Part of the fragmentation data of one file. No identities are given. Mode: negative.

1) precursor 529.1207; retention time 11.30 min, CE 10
276.9868  0.9
483.0459  2.1
529.1191  100.0

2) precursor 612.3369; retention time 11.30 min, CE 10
178.2489  1.2
423.0900  2.1
612.3359  100.0

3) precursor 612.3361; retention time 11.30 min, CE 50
71.0235  6.3
74.0233  59.1
96.0075  7.8
113.0226  5.0
113.0342  20.2
113.0703  7.8
118.0493  5.3
129.1018  6.6
130.0607  16.4
143.1175  19.1
144.0440  28.2
153.0655  9.1
165.1017  4.6
166.0858  5.4
167.0808  5.6
169.0969  25.6
184.1076  5.1
186.1236  28.8
187.1074  4.4
196.1076  5.4
209.1283  18.1
225.1344  4.6
227.1390  4.4
240.1706  100.0
241.1295  4.4
241.1740  9.3
266.1863  11.1
284.1608  15.7

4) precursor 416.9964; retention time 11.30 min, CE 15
113.0242  3.3
175.0248  3.3
193.0355  1.0
241.1083  1.2
249.9006  9.0
416.9954  100.0

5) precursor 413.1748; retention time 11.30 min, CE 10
113.0241  1.7
175.0247  2.8
194.0280  1.0
258.9774  0.9
367.0349  12.0
368.0383  1.2
413.1738  100.0

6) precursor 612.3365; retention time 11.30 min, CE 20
188.0343  5.1
423.0899  2.3
493.2777  2.4
511.2873  3.3
568.3093  34.3
569.3125  6.9
612.3356  100.0

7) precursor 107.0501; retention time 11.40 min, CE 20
106.0422  1.9
106.9434  0.9
107.0501  100.0

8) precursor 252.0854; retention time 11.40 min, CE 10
184.0976  40.4
185.1011  3.3
252.0853  100.0

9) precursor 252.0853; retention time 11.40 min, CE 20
184.0974  100.0
185.1009  8.7
208.0952  4.7
234.0744  21.1
252.0852  63.7

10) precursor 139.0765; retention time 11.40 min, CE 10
59.0137  2.3
94.9168  0.8
139.0763  100.0

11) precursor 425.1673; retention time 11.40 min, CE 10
175.0242  0.6
357.1183  0.7
425.1666  100.0

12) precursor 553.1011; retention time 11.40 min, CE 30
148.0392  5.5
227.9962  100.0
228.9997  5.8

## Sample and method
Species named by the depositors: Homo sapiens
Project: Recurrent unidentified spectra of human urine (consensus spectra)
